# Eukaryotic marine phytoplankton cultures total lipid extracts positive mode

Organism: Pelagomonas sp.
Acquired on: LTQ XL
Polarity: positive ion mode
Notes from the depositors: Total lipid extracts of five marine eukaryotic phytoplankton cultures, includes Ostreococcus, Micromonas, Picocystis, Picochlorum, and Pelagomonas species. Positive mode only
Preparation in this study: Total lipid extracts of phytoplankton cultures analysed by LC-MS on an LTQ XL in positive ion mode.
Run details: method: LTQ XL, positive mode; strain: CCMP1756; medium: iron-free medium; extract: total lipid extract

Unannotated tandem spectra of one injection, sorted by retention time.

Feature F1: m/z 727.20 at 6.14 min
strong (>30%): 579.4335 635.4343 639.3809 709.3638
medium (5-30%): 353.3283 547.3557 561.5124 621.5129 657.3220 667.4134

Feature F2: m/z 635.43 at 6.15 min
strong (>30%): 547.4026
medium (5-30%): 301.2352 323.2643 339.1600 345.3451 367.3372 395.3259 451.3659 487.2955 529.4473

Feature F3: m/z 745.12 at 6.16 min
strong (>30%): 579.3651 639.3988 727.3303
medium (5-30%): 371.3522 561.4817 597.5242 653.2963 657.5012 667.5081 709.3627

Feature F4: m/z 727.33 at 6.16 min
strong (>30%): 561.3839 579.4147 639.4477 709.3548
medium (5-30%): 361.4023 505.3575 523.3554 635.4124 657.3427 667.3488

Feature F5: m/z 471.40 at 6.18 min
strong (>30%): 307.1838 411.4160 413.1983 435.2740 439.3697 453.0929 455.1618
medium (5-30%): 402.3939 438.2678 454.4201

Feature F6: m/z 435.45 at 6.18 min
strong (>30%): 133.0146 239.1252
medium (5-30%): 177.0071 221.0595 247.0028 248.0286 285.1101 329.0844 391.2370 420.4088

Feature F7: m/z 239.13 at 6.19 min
strong (>30%): 88.8997 133.0864
medium (5-30%): 151.0194 176.9687 195.0195
weak (<5%): 178.0212 221.2342

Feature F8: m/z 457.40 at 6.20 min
strong (>30%): 316.1321 413.3653 421.1511 439.2874 441.3173
medium (5-30%): 315.2686 398.2806 424.0318 438.6537 440.3892

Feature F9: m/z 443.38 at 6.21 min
strong (>30%): 315.2082 316.1617 383.3138 385.3526 386.3209 407.2547 425.2478
medium (5-30%): 356.9067 359.1734 399.3419

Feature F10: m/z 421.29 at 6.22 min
strong (>30%): 132.9850 239.1105
medium (5-30%): 177.0944 220.9880 271.1407 315.1396 377.3358
weak (<5%): 151.0972 195.1225 227.1128

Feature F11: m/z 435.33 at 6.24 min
strong (>30%): 133.0281 239.0901
medium (5-30%): 177.1262 221.1296 285.1500 329.1963 391.3907
weak (<5%): 151.0864 241.0898 347.3511

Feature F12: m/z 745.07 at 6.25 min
strong (>30%): 579.4566 639.4254 709.4388 727.4597
medium (5-30%): 561.4432 597.4645 653.3294 657.4888 667.5132 726.7613

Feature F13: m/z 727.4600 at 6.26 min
strong (>30%): 579.6288 635.5361 639.4882 667.5338 709.5341
medium (5-30%): 371.2894 501.3762 561.3847 611.5255 621.5410

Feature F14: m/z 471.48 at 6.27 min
strong (>30%): 411.0850 413.2877 439.3167 453.2785 455.3492
medium (5-30%): 227.1790 243.0657 307.0734 414.3210 452.4212

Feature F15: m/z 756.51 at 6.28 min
strong (>30%): 459.3040 599.3323
medium (5-30%): 265.0389 273.1215 309.1804 371.2105 415.2427 460.3856 600.3211 739.4086

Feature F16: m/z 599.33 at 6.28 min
strong (>30%): 459.3995
medium (5-30%): 177.0200 223.2146 327.3483 353.1479 371.2424 397.1791 415.7098 555.3155 581.5535

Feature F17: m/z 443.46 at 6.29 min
strong (>30%): 315.1939 316.2286
medium (5-30%): 317.2336 383.2823 385.3253 386.3286 387.2729 396.9339 412.2835 425.2695

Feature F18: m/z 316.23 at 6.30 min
strong (>30%): 89.0288 121.0525 122.0840 133.0954 165.1325 166.0909 209.0582 210.1516
medium (5-30%): 177.1375 228.0807

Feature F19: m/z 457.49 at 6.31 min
strong (>30%): 441.2975
medium (5-30%): 315.2256 316.1334
weak (<5%): 317.3153 350.2262 397.4048 424.3991 425.1538 426.8089 439.3105

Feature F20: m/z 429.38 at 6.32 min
strong (>30%): 371.3225 393.0799 411.0147
medium (5-30%): 215.1360 261.1666 340.9083 369.2511 372.2707 394.0794 396.1302

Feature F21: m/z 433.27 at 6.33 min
strong (>30%): 233.1086 247.0787
medium (5-30%): 227.0992 234.1435 248.1576 251.1795 371.2860 372.3549 375.1913 401.2704

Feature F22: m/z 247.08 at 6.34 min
strong (>30%): 99.0259 170.9825 229.0515
medium (5-30%): 189.0877 229.9128
weak (<5%): 99.9484 172.1948 188.2181 189.8030

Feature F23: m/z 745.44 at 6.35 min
strong (>30%): 579.3248 639.3954 667.3736 709.5482 727.4608
medium (5-30%): 561.5114 597.4404 653.2592 657.3764 726.8036

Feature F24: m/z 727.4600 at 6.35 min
strong (>30%): 639.5128 709.3476
medium (5-30%): 371.3746 523.2061 561.4286 579.5330 621.4734 638.6211 657.5383 667.4180

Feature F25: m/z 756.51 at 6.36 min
strong (>30%): 459.1833 599.3365 739.1893
medium (5-30%): 221.1523 265.1876 273.0462 309.0204 371.2383 415.3513 600.3463

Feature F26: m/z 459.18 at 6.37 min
strong (>30%): 133.0243 176.9944 218.7756 265.1632 309.0163 353.2836 371.2612 415.3268 441.2834
medium (5-30%): 416.2503

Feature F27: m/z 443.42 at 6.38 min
strong (>30%): 315.1969 316.1471
medium (5-30%): 292.3350 317.2368 385.3388 397.2785 425.2420
weak (<5%): 383.2880 410.2688 412.4369

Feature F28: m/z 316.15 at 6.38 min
strong (>30%): 133.0588 165.0105 166.1052 209.1083 210.0783
medium (5-30%): 121.0285 121.9301 134.0164 177.0950 228.2197

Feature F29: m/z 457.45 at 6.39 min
strong (>30%): 315.1330 316.1393 441.1631
medium (5-30%): 307.2995 371.3855 397.1922 398.3267 421.3569 438.4691 439.2926

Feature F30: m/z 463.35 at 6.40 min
strong (>30%): 337.1936
medium (5-30%): 199.0718 215.1196 338.2156 377.1767 378.2188 444.9284
weak (<5%): 171.0030 243.0985 379.1781

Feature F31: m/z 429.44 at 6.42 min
strong (>30%): 340.9867 371.3505 372.3526 393.0908 411.3419
medium (5-30%): 215.1837 261.2349 342.0686 369.1885 394.1375

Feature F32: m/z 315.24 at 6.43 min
strong (>30%): 120.9843 133.0372 164.9776 209.0475
medium (5-30%): 89.0180 147.0752 177.0650 227.1355 253.0321 271.1790

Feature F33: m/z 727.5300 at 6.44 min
strong (>30%): 579.4694 635.4559 639.4144 709.3923
medium (5-30%): 561.3303 621.3961 636.5029 657.2907 667.3571 710.4611

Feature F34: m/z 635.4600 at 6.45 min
strong (>30%): 547.4252
medium (5-30%): 261.3205 286.1788 301.1406 307.3751 323.1951 339.1833 361.1071 487.3271 529.4036

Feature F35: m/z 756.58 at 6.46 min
strong (>30%): 459.2583 599.3058
medium (5-30%): 265.2045 273.1578 309.2368 371.2548 415.3180 460.3129 600.4317 739.2758

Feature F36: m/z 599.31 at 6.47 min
strong (>30%): 459.3447
medium (5-30%): 223.1472 265.2572 273.1827 308.9631 353.1285 371.2017 397.2214 511.5294 539.8597

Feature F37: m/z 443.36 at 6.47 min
strong (>30%): 315.1297 316.1667
medium (5-30%): 133.0762 292.3206 317.1947 397.2169
weak (<5%): 165.0155 383.2232 385.3492 425.2097

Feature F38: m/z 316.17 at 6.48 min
strong (>30%): 121.0474 132.9970 164.9933 166.0088 209.0550 210.1060
medium (5-30%): 89.0224 121.9737 134.0784 177.0274

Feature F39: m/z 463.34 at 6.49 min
strong (>30%): 337.1896
medium (5-30%): 199.0805 215.1714 338.2041 377.2481 378.2144
weak (<5%): 185.9199 243.1224 445.2831 446.3071

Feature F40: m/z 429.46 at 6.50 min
strong (>30%): 341.0417 371.4268 393.1381 411.1636
medium (5-30%): 215.1198 261.2892 341.9467 369.2867 394.1815 412.1572

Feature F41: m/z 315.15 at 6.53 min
strong (>30%): 120.9925 133.0040 164.9478 209.0353
medium (5-30%): 89.0181 177.1111 227.0521 253.0781 271.1223
weak (<5%): 221.0542

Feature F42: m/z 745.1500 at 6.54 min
strong (>30%): 579.4454 639.5516 727.5215
medium (5-30%): 561.4013 653.4262 657.4896 667.4185 709.4936 725.4836 726.6406

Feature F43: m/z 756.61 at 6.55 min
strong (>30%): 265.1351 459.2699 599.3032
medium (5-30%): 221.1653 273.2142 309.1095 371.2750 415.2961 600.2929 739.2719

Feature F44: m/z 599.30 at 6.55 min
strong (>30%): 459.3125
medium (5-30%): 176.9729 221.1810 265.0758 327.2117 415.0891
weak (<5%): 309.3681 511.2785 511.8915 555.5463

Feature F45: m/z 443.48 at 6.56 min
strong (>30%): 315.1636 316.1704
medium (5-30%): 292.2564 317.1485 397.1692
weak (<5%): 164.9868 336.1955 385.3500 398.2250 425.2842

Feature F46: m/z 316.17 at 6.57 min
strong (>30%): 121.0074 133.0206 134.0802 165.0328 166.0354 209.0862 210.0608
medium (5-30%): 122.0102 177.0121 228.1996

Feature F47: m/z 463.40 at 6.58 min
strong (>30%): 337.1915
medium (5-30%): 199.0418 215.0769 338.1904 377.1586 378.2773
weak (<5%): 155.1413 185.9837 243.1905 445.0081

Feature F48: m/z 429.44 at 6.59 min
strong (>30%): 340.9653 371.2003 393.0956 411.2322
medium (5-30%): 215.1861 261.1440 369.4144 372.3292 396.0359 412.4454

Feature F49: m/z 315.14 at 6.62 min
strong (>30%): 120.9412 132.9758 164.9477 209.0326
medium (5-30%): 88.9853 177.1177 220.9908 227.0090 271.1946
weak (<5%): 191.1044

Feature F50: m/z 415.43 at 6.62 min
strong (>30%): 229.0758 276.1376 369.3874 397.3545
medium (5-30%): 296.2303 313.0575 327.1655 370.2820 371.2725 382.9514

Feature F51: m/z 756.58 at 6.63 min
strong (>30%): 459.2961 599.2892
medium (5-30%): 221.1516 265.1081 273.0995 309.2335 371.2822 415.2696 600.4307 739.3074

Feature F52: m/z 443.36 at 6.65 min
strong (>30%): 315.1902 316.1994
medium (5-30%): 292.3147 317.2056 397.2556 398.2912
weak (<5%): 133.0541 209.0413 210.0850 336.2201

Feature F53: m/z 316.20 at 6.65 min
strong (>30%): 120.9600 132.9628 133.9751 164.9192 166.0645 208.9868 210.0478
medium (5-30%): 88.9429 121.9469 177.0251

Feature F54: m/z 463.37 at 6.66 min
strong (>30%): 337.1858
medium (5-30%): 199.0882 215.0302 243.2737 338.2127 377.1835 378.2827
weak (<5%): 171.0465 185.8851 391.3055

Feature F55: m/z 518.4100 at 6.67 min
strong (>30%): 321.2300
medium (5-30%): 198.1061 306.2318 322.1971 344.3266 345.2524 462.3082 463.2724 476.3298 503.3327

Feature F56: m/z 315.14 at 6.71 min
strong (>30%): 121.0110 133.0628 165.0927 209.0806
medium (5-30%): 88.9270 177.0692 221.1509 227.1328 271.1532
weak (<5%): 253.0313

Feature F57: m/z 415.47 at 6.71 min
strong (>30%): 229.1709 276.1686
medium (5-30%): 118.9742 295.2490 296.3512 302.1669 328.1845 368.3074 369.2867 397.2180

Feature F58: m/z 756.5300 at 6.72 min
strong (>30%): 459.2750 599.2912
medium (5-30%): 221.1687 265.0474 273.0778 309.1088 371.3107 415.3613 600.2963 739.4554

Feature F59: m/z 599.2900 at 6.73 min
strong (>30%): 177.0907 459.3296
medium (5-30%): 221.0053 265.0347 397.3612 441.2833 467.3314 510.8839 511.5530 555.5344

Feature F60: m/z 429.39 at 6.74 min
strong (>30%): 341.1136 342.1625 369.3189 371.2721 372.1512 393.1936 396.1839 397.2527 411.2248
medium (5-30%): 394.1792
